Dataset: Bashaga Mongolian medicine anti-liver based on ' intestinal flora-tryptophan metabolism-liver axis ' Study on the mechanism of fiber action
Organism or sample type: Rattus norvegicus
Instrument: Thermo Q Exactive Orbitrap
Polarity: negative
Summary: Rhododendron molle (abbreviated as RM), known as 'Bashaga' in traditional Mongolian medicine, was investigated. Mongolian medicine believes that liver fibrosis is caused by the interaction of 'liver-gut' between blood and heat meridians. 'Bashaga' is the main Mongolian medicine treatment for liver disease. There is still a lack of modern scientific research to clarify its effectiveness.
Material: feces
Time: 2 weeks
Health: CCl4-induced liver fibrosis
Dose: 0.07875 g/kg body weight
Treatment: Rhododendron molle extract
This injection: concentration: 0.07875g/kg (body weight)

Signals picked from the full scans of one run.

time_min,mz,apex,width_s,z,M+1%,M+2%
3.20,239.1035,3.9e5,11,-,-,-
3.20,276.0990,3.7e5,11,-,-,-
3.20,323.1614,2.7e5,11,-,-,-
3.20,241.0715,1.9e5,15,-,-,-
3.20,295.1664,1.1e5,13,-,-,-
3.20,519.1440,8.6e4,11,-,-,-
3.20,199.0605,6.8e4,30,-,-,-
3.20,225.0765,6.5e4,9,-,-,-
3.24,115.0389,4.9e5,9,-,-,-
3.24,203.0919,4.9e5,11,-,-,-
3.24,321.1013,4.0e5,15,1,24,-
3.24,195.8546,3.0e5,21,-,-,-
3.24,175.0968,2.9e5,11,-,-,-
3.24,341.0624,2.8e5,11,-,-,-
3.24,187.0605,2.3e5,19,-,-,-
3.24,145.0495,1.9e5,11,-,-,-
3.24,295.0966,1.7e5,9,-,-,-
3.24,356.0468,1.1e5,15,-,-,-
3.24,348.1223,1.0e5,13,-,-,-
3.24,243.0620,1.0e5,19,-,-,-
3.24,332.0780,9.8e4,15,-,-,-
3.24,232.1187,9.2e4,23,-,-,-
3.24,287.1136,6.7e4,22,-,-,-
3.27,301.1293,4.0e5,17,1,18,17
3.27,197.8516,3.7e5,24,-,-,-
3.27,153.8676,3.6e5,19,-,-,-
3.27,181.0498,2.8e5,9,-,-,-
3.27,472.2769,2.5e5,11,-,-,-
3.27,197.8073,2.4e5,15,-,-,-
3.27,155.8647,2.3e5,19,-,-,-
3.27,135.8937,2.1e5,34,-,-,-
3.27,243.8992,1.6e5,21,-,-,-
3.27,303.1095,1.3e5,13,-,-,-
3.27,187.8603,1.1e5,32,-,-,-
3.27,132.8991,9.6e4,32,-,-,-
3.27,222.0768,8.8e4,26,-,-,-
3.27,245.1028,8.7e4,30,-,-,-
3.27,347.0803,8.5e4,22,-,-,-
3.27,321.0439,7.9e4,9,-,-,-
3.27,181.0710,7.5e4,32,-,-,-
3.27,385.1073,6.6e4,11,-,-,-
3.27,335.2076,6.3e4,11,-,-,-
3.27,374.1237,5.8e4,11,-,-,-
3.27,311.1690,5.6e4,19,-,-,-
3.27,163.8965,4.9e4,21,-,-,-
3.27,505.1753,4.0e4,13,-,-,-
3.27,343.1400,3.7e4,17,-,-,-
3.27,403.0701,3.3e4,13,-,-,-
3.31,261.1344,3.9e5,15,-,-,-
3.31,425.1030,2.8e5,11,-,-,-
3.31,271.1188,2.4e5,13,-,-,-
3.31,311.1169,2.3e5,9,-,-,-
3.31,351.0544,2.2e5,9,-,-,-
3.31,279.0912,1.9e5,13,-,-,-
3.31,343.0855,1.9e5,43,-,-,-
3.31,461.1850,1.7e5,17,-,-,-
3.31,281.0700,1.4e5,9,-,-,-
3.31,189.1126,1.4e5,15,-,-,-
3.31,409.2811,1.3e5,11,-,-,-
3.31,435.1303,1.1e5,13,-,-,-
3.31,284.0832,1.0e5,6,-,-,-
3.31,333.1555,1.0e5,13,-,-,-
3.31,277.0751,9.4e4,19,-,-,-
3.31,350.0887,7.4e4,15,-,-,-
3.31,243.0873,7.4e4,26,-,-,-
3.31,169.0862,6.8e4,19,-,-,-
3.31,211.0608,5.8e4,21,-,-,-
3.31,185.0812,5.8e4,19,-,-,-
3.31,256.0701,5.5e4,17,-,-,-
3.31,109.0395,4.8e4,34,-,-,-
3.31,471.2604,4.8e4,9,-,-,-
3.34,176.0344,4.8e5,11,-,-,-
3.34,363.1593,4.7e5,6,-,-,-
3.34,289.9984,4.4e5,9,-,-,-
3.34,305.1065,4.2e5,28,-,-,-
3.34,339.1118,3.9e5,9,-,-,-
3.34,274.0333,3.9e5,9,-,-,-
3.34,235.0644,3.8e5,13,-,-,-
3.34,350.9683,3.6e5,6,-,-,-
3.34,413.1000,3.4e5,9,-,-,-
3.34,366.8873,3.2e5,13,-,-,-
3.34,324.9451,3.1e5,9,-,-,-
3.34,329.1605,3.1e5,34,-,-,-
3.34,368.8843,3.1e5,13,-,-,-
3.34,291.0235,3.0e5,6,-,-,-
3.34,359.0805,2.7e5,13,-,-,-
3.34,455.1015,2.5e5,11,-,-,-
3.34,137.0597,1.8e5,13,-,-,-
3.34,248.0560,1.7e5,9,-,-,-
3.34,485.1123,1.6e5,11,-,-,-
3.34,194.0452,1.5e5,11,-,-,-
3.34,228.0274,1.4e5,9,-,-,-
3.34,161.0471,1.4e5,9,-,-,-
3.34,132.0443,1.4e5,9,-,-,-
3.34,594.2410,1.3e5,6,-,-,-
3.34,247.0645,1.3e5,21,-,-,-
3.34,227.0566,1.3e5,11,-,-,-
3.34,315.0906,1.1e5,28,-,-,-
3.34,331.0855,1.0e5,30,-,-,-
3.34,389.0901,1.0e5,19,-,-,-
